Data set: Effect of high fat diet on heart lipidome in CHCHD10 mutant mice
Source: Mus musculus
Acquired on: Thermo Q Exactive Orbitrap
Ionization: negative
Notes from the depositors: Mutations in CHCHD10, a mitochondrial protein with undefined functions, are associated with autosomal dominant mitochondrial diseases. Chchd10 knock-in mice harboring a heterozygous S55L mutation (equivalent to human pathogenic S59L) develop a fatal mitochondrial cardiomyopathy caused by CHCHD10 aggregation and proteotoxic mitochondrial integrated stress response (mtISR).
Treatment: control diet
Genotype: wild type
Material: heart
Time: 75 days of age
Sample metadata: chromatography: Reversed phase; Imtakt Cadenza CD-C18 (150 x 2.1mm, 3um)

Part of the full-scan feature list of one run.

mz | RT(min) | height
860.500 | 17.67 | 1.8e5
598.490 | 17.67 | 1.7e5
737.555 | 17.67 | 1.0e5
231.497 | 17.67 | 4.9e4
325.184 | 17.69 | 5.1e5
858.525 | 17.69 | 3.7e5
787.596 | 17.69 | 3.4e5
933.447 | 17.69 | 3.0e5
849.554 | 17.69 | 2.9e5
1504.074 | 17.69 | 2.8e5
1536.042 | 17.69 | 2.4e5
232.370 | 17.69 | 1.1e5
265.147 | 17.69 | 8.4e4
231.502 | 17.69 | 5.9e4
846.438 | 17.70 | 5.2e5
876.473 | 17.70 | 4.9e5
830.477 | 17.70 | 3.7e5
745.976 | 17.70 | 3.5e5
844.489 | 17.70 | 3.3e5
934.604 | 17.70 | 2.3e5
1249.779 | 17.70 | 2.3e5
232.364 | 17.70 | 9.5e4
481.332 | 17.70 | 8.1e4
597.484 | 17.72 | 5.2e5
1560.065 | 17.72 | 2.5e5
882.487 | 17.72 | 2.0e5
327.232 | 17.72 | 8.6e4
1233.782 | 17.74 | 3.3e5
602.891 | 17.74 | 1.6e5
312.172 | 17.74 | 1.5e5
293.176 | 17.76 | 4.5e5
808.510 | 17.76 | 3.7e5
1542.029 | 17.76 | 3.3e5
1578.079 | 17.76 | 1.5e5
339.200 | 17.78 | 3.6e5
1538.060 | 17.78 | 2.6e5
634.882 | 17.78 | 2.1e5
524.278 | 17.78 | 1.6e5
473.281 | 17.78 | 1.4e5
1516.086 | 17.80 | 2.6e5
902.485 | 17.80 | 2.5e5
805.564 | 17.80 | 2.4e5
794.534 | 17.80 | 2.1e5
908.505 | 17.80 | 1.9e5
211.825 | 17.80 | 5.1e4
856.492 | 17.82 | 3.1e5
1541.115 | 17.82 | 2.8e5
959.462 | 17.82 | 1.5e5
762.567 | 17.84 | 2.7e5
959.616 | 17.84 | 1.4e5
297.153 | 17.84 | 1.4e5
875.565 | 17.86 | 3.4e5
848.582 | 17.88 | 5.8e5
752.524 | 17.88 | 3.3e5
823.552 | 17.88 | 3.1e5
735.518 | 17.88 | 1.7e5
844.563 | 17.88 | 1.1e5
794.570 | 17.90 | 3.1e5
824.545 | 17.90 | 3.0e5
768.551 | 17.90 | 2.3e5
723.517 | 17.90 | 2.0e5
855.552 | 17.90 | 8.7e4
864.612 | 17.92 | 4.0e5
1008.551 | 17.92 | 3.7e5
930.560 | 17.92 | 2.9e5
819.540 | 17.92 | 2.2e5
294.179 | 17.92 | 5.4e4
219.527 | 17.93 | 1.0e5
879.480 | 17.95 | 4.9e5
962.555 | 17.95 | 4.1e5
877.925 | 17.95 | 2.7e5
879.734 | 17.95 | 2.0e5
840.569 | 17.95 | 1.6e5
219.901 | 17.97 | 5.0e5
921.600 | 17.97 | 2.2e5
1530.053 | 17.97 | 2.0e5
219.776 | 17.97 | 1.8e5
647.465 | 17.97 | 1.7e5
220.152 | 17.97 | 7.7e4
327.232 | 17.97 | 5.9e4
798.543 | 17.99 | 5.9e5
1574.115 | 17.99 | 3.6e5
879.455 | 17.99 | 2.7e5
1475.080 | 17.99 | 2.7e5
734.513 | 17.99 | 2.4e5
992.574 | 17.99 | 1.6e5
1009.554 | 18.01 | 2.5e5
1019.670 | 18.01 | 1.6e5
695.994 | 18.01 | 1.4e5
204.649 | 18.01 | 4.5e4
777.539 | 18.05 | 3.5e5
824.582 | 18.05 | 2.5e5
1014.566 | 18.05 | 1.6e5
743.535 | 18.05 | 1.3e5
907.624 | 18.05 | 1.1e5
673.481 | 18.07 | 6.1e5
1501.097 | 18.07 | 2.7e5
1532.064 | 18.07 | 1.7e5
775.596 | 18.07 | 1.6e5
1566.074 | 18.07 | 1.2e5
